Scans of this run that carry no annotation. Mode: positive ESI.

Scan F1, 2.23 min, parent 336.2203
336.2188 / 69; 331.2401 / 68; 331.2155 / 781; 313.2046 / 999; 295.1970 / 210; 274.2717 / 134

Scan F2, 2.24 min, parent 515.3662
515.3685 / 999; 498.4286 / 14; 480.4242 / 21; 462.3990 / 14; 456.3180 / 28; 444.3850 / 20; 395.2490 / 19; 373.2715 / 19; 359.2557 / 12; 355.2489 / 43; 345.2306 / 24; 336.3087 / 18; 336.2526 / 62; 336.2310 / 18; 336.1276 / 30; 331.2157 / 351; 313.2060 / 160; 291.2094 / 11; 291.1929 / 81; 273.1807 / 138; 265.1751 / 338; 264.2393 / 21; 247.1917 / 15; 247.1647 / 162; 59.0786 / 17

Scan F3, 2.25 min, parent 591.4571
591.4580 / 999; 576.3304 / 570; 574.4426 / 20; 558.4622 / 22; 556.4415 / 35; 546.3536 / 91; 531.2737 / 477; 487.2799 / 50; 411.1811 / 53; 397.2024 / 79; 341.3056 / 44; 339.2501 / 66; 311.2209 / 21; 307.1188 / 38; 263.1297 / 84; 133.0635 / 30; 119.0849 / 36; 59.0626 / 99

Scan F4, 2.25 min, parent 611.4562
611.4626 / 148; 595.4799 / 339; 595.4321 / 714; 595.3685 / 73; 594.4797 / 505; 593.4678 / 73; 591.4584 / 632; 591.3492 / 75; 591.3281 / 153; 577.4801 / 440; 576.4709 / 502; 576.3420 / 100; 569.4500 / 117; 560.4937 / 97; 560.4639 / 140; 559.4722 / 299; 558.4583 / 208; 553.2511 / 100; 551.4324 / 999; 541.4577 / 64; 540.4454 / 95; 531.2838 / 82; 524.3728 / 208; 522.4396 / 81; 435.3484 / 123; 404.3623 / 95; 403.3576 / 80; 391.3562 / 69; 373.2300 / 98; 331.2159 / 573; 313.2050 / 713; 295.2244 / 68; 295.1936 / 145; 280.2335 / 153; 279.2314 / 288; 184.0725 / 80

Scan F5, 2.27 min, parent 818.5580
818.5566 / 682; 716.5504 / 999; 699.5250 / 41; 672.5277 / 105; 503.3054 / 161

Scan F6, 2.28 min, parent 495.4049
478.3919 / 68; 477.3890 / 93; 460.3709 / 57; 350.3261 / 566; 333.3010 / 786; 215.1653 / 35; 179.1422 / 82; 151.0965 / 999; 133.0885 / 37

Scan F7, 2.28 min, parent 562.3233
562.3262 / 663; 553.2542 / 999; 503.2527 / 134

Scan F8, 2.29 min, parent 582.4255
582.4261 / 163; 562.4111 / 33; 562.3287 / 608; 553.2551 / 390; 524.3706 / 999; 506.3582 / 39; 503.2539 / 124; 184.0732 / 452

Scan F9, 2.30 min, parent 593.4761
593.4720 / 999; 589.4282 / 959; 589.3262 / 672; 576.4689 / 136; 575.4656 / 126; 558.4551 / 144; 557.4537 / 56; 533.3537 / 40; 403.3568 / 40

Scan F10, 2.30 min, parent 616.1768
616.1746 / 999; 614.4842 / 19; 614.2223 / 24; 593.4725 / 416; 593.4191 / 20; 589.4318 / 80; 589.3242 / 42; 581.5032 / 15; 576.4657 / 31; 575.4659 / 52; 558.4598 / 59; 557.4551 / 28; 557.1614 / 130; 533.3496 / 13; 403.3578 / 14; 338.2366 / 29; 337.2332 / 68

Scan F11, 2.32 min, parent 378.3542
378.3582 / 999; 361.3104 / 113; 333.3091 / 87; 151.0972 / 234; 89.0618 / 50

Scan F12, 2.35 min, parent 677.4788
677.4764 / 501; 633.4515 / 999; 617.1761 / 264; 616.1815 / 57

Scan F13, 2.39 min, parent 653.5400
653.5450 / 999; 636.3352 / 36; 636.2892 / 64; 577.4830 / 535; 577.3918 / 17; 577.3632 / 87; 577.3256 / 115; 559.4710 / 126; 546.3564 / 26; 541.4615 / 29; 540.4553 / 90; 532.2753 / 142; 525.3848 / 30; 524.3660 / 107; 523.4536 / 22; 463.3788 / 24; 435.3528 / 30; 399.3392 / 22; 391.3597 / 30; 259.1755 / 24; 184.0741 / 29; 59.0623 / 158

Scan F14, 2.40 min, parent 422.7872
382.2323 / 103; 381.2258 / 103; 363.2357 / 201; 359.2447 / 221; 358.2317 / 100; 357.2347 / 123; 357.2207 / 50; 354.2380 / 74; 341.2394 / 304; 340.2244 / 486; 339.2194 / 999; 322.2084 / 95; 321.2059 / 371; 296.0583 / 204; 258.0429 / 106; 240.1012 / 82; 228.9789 / 180; 216.9749 / 87; 210.9662 / 86; 198.9705 / 56; 195.1240 / 37; 184.0729 / 567; 181.0251 / 53; 154.9421 / 66; 131.0012 / 75; 124.9993 / 88; 112.9921 / 77; 104.1097 / 81; 95.0868 / 51

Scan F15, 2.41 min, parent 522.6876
506.3571 / 35; 505.4160 / 67; 504.3456 / 103; 428.3731 / 999; 403.2155 / 81; 369.3023 / 95; 339.2219 / 34; 184.0727 / 412; 104.1082 / 74

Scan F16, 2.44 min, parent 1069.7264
1069.7168 / 999; 1066.2874 / 6; 1047.7350 / 116; 627.4720 / 6; 547.3566 / 5; 546.3536 / 135; 524.3707 / 48; 487.2792 / 18

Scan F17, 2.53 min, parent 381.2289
381.2335 / 65; 357.2320 / 132; 339.2208 / 999; 321.2118 / 155

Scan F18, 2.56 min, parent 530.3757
530.3790 / 999; 496.4209 / 705; 496.3402 / 108; 479.3939 / 162; 471.3046 / 367; 427.2773 / 35; 341.3058 / 36; 283.1753 / 381; 184.0722 / 51; 177.1128 / 44; 133.0856 / 31

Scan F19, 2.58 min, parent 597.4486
597.4489 / 999; 579.4963 / 48; 579.4344 / 17; 562.4916 / 33; 561.4855 / 32; 544.4903 / 10; 544.4709 / 6; 452.3945 / 183; 435.3902 / 6; 435.3673 / 88; 431.3764 / 7; 419.3513 / 6; 319.2259 / 15; 317.2678 / 10; 299.2564 / 10; 239.1485 / 174; 195.1233 / 8; 177.1116 / 14; 133.0854 / 16

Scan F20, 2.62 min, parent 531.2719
531.2752 / 999; 457.3504 / 372; 411.1800 / 63; 397.2016 / 87; 307.1185 / 38; 263.1281 / 80; 243.0999 / 21; 235.1474 / 33; 133.0647 / 108; 119.0861 / 619

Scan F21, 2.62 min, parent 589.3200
589.3281 / 521; 576.4681 / 99; 576.3265 / 518; 550.3863 / 374; 533.2865 / 43; 532.3762 / 32; 531.2741 / 999; 411.1769 / 64; 397.1971 / 112; 263.1283 / 109; 133.0648 / 33; 119.0858 / 61; 59.0625 / 195

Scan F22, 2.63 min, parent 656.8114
654.3310 / 60; 640.3154 / 484; 639.3126 / 999; 638.3118 / 94; 637.3059 / 461; 584.2515 / 136; 583.2497 / 386; 582.2459 / 96; 581.2426 / 142; 527.1853 / 82; 526.1832 / 38; 525.1791 / 34

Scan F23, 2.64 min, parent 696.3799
694.1329 / 37; 682.3619 / 124; 638.3116 / 134; 637.3042 / 999; 581.2424 / 354; 525.1817 / 78; 60.0830 / 82; 60.0672 / 34; 59.0627 / 402

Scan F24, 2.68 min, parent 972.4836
972.4818 / 235; 655.3354 / 81; 654.3298 / 353; 638.3102 / 287; 637.3027 / 999; 581.2422 / 163

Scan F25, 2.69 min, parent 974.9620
974.9601 / 409; 660.2891 / 96; 659.2864 / 576; 655.3336 / 48; 654.3304 / 167; 640.3126 / 40; 639.3107 / 76; 638.3082 / 250; 637.3048 / 999; 582.2441 / 31; 581.2416 / 143

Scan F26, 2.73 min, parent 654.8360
638.3080 / 999; 637.3046 / 686; 582.2464 / 379; 581.2429 / 499; 526.1843 / 88; 525.1807 / 146; 393.0871 / 51; 337.0245 / 52

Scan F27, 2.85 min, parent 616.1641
599.5145 / 55; 581.5017 / 61; 576.3292 / 329; 557.1636 / 176; 531.2731 / 999; 411.1782 / 64; 397.1984 / 102; 319.2742 / 63; 318.2736 / 101; 317.2672 / 75; 301.2662 / 63; 300.2608 / 99; 299.2579 / 67; 283.2531 / 32; 282.2502 / 75; 281.2459 / 89; 264.2408 / 38; 263.1270 / 119; 133.0642 / 36; 119.0853 / 57

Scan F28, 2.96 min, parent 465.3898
465.3930 / 999; 447.2986 / 21; 405.2383 / 29; 374.3722 / 19; 374.3601 / 38; 374.3355 / 47; 357.2985 / 362; 339.2938 / 420; 319.2794 / 26; 283.2616 / 49; 268.2350 / 32; 265.2786 / 24; 265.2529 / 300; 247.2449 / 79; 172.1414 / 19; 151.1472 / 18; 135.1208 / 17

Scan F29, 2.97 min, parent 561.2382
561.2377 / 999; 543.4751 / 28; 539.3885 / 171; 539.2539 / 264; 538.3973 / 9; 538.3784 / 21; 522.4224 / 45; 521.3821 / 20; 504.4263 / 28; 502.2973 / 22; 501.1016 / 12; 483.1950 / 42; 445.3738 / 9; 419.3804 / 9; 287.1415 / 11; 253.1213 / 9; 231.0772 / 9; 185.0932 / 10; 184.0716 / 23; 175.0151 / 22; 159.0806 / 52

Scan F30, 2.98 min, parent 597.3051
597.3072 / 999; 579.4971 / 45; 562.4921 / 207; 561.4821 / 150; 561.3901 / 55; 561.2361 / 516; 561.1180 / 16; 544.4772 / 50; 543.4739 / 23; 539.3884 / 26; 539.2549 / 61; 537.3078 / 18; 473.1417 / 30; 455.1359 / 115; 319.2256 / 18; 317.2684 / 25; 299.2622 / 44; 281.2459 / 35; 263.2378 / 34; 59.0631 / 130

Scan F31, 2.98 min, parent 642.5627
642.5634 / 999; 625.5013 / 38; 597.5175 / 34; 597.4467 / 730; 597.3036 / 557; 580.4985 / 39; 579.4948 / 128; 562.4956 / 132; 561.5035 / 41; 561.4787 / 33; 561.2333 / 73; 544.4740 / 41; 543.4915 / 23; 537.2770 / 47; 455.1495 / 29; 455.1310 / 63; 431.3865 / 23; 362.2376 / 23; 317.2686 / 247; 299.2574 / 278; 281.2471 / 177; 263.2368 / 119; 245.2269 / 44

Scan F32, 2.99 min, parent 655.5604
655.5620 / 615; 642.5669 / 180; 642.4778 / 42; 638.3073 / 999; 620.3052 / 37; 582.2452 / 259; 581.2415 / 63; 526.1861 / 67; 299.2577 / 39; 59.0621 / 100

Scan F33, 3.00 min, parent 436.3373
419.3486 / 58; 419.3123 / 48; 391.3354 / 103; 391.2844 / 241; 379.3055 / 65; 379.2801 / 144; 328.2677 / 43; 279.1570 / 103; 223.1128 / 32; 167.0335 / 114; 149.0234 / 999

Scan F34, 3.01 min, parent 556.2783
548.3022 / 41; 539.2526 / 413; 539.1454 / 54; 536.4097 / 45; 531.2713 / 999; 483.1885 / 47; 411.1786 / 49; 397.2007 / 72; 373.1000 / 250; 372.1004 / 52; 371.2275 / 43; 371.1001 / 73; 357.0671 / 143; 356.0669 / 38; 355.0694 / 46; 263.1292 / 85; 223.0629 / 47; 175.0141 / 33; 159.0802 / 92; 133.0642 / 31; 119.0848 / 38

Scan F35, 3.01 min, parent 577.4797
577.4838 / 44; 556.4372 / 32; 539.2534 / 72; 532.2765 / 999; 531.2734 / 157; 412.1856 / 42; 398.2031 / 75; 397.2009 / 46; 373.0989 / 42; 357.0700 / 31; 264.1307 / 45; 263.1273 / 62; 133.0644 / 49; 120.0891 / 99; 119.0855 / 286

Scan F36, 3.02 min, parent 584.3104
584.3120 / 627; 582.3615 / 35; 579.5253 / 35; 579.4991 / 474; 579.4005 / 88; 579.3478 / 129; 579.2917 / 47; 577.4758 / 47; 577.3346 / 335; 577.1774 / 47; 567.4466 / 58; 567.3810 / 35; 561.4962 / 101; 549.4600 / 57; 539.2582 / 605; 534.2882 / 225; 534.2693 / 45; 532.2786 / 999; 531.2902 / 84; 531.2726 / 51; 521.4605 / 45; 483.1968 / 107; 398.2157 / 63; 279.2419 / 57; 263.1274 / 40; 231.0783 / 89; 220.1747 / 36; 159.1015 / 43; 159.0819 / 133; 107.0515 / 30

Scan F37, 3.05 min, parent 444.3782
444.3783 / 167; 400.3758 / 816; 311.2946 / 999; 59.0623 / 243

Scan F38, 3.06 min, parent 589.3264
589.3272 / 999; 576.3302 / 241; 554.2615 / 55; 531.2740 / 969; 411.1796 / 61; 397.2022 / 113; 307.1152 / 32; 263.1273 / 135; 133.0643 / 43; 119.0845 / 56; 59.0626 / 516

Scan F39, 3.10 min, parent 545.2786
545.2767 / 390; 510.4329 / 223; 510.3859 / 209; 510.3531 / 150; 493.4101 / 165; 473.3531 / 60; 435.1693 / 999; 379.1023 / 81; 321.2422 / 49; 283.1726 / 37; 229.0018 / 330; 184.0733 / 47; 183.0412 / 171

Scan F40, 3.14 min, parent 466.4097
466.4061 / 999; 449.3833 / 995; 449.2765 / 48; 431.3426 / 64; 431.2559 / 39; 424.2412 / 105; 413.3403 / 32; 408.3068 / 174; 406.2945 / 81; 406.2349 / 226; 405.2299 / 31; 403.3573 / 59; 391.2824 / 81; 384.2563 / 30; 383.2681 / 39; 367.2806 / 147; 362.3051 / 65; 361.2761 / 44; 360.2497 / 125; 359.2455 / 32; 342.2409 / 217; 341.2369 / 87; 324.2274 / 54; 266.1706 / 83; 250.1768 / 218; 239.1471 / 60; 236.1606 / 110; 177.1110 / 33; 149.0231 / 87; 133.0852 / 139; 89.0609 / 45

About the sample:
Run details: run type: pooled QC
Data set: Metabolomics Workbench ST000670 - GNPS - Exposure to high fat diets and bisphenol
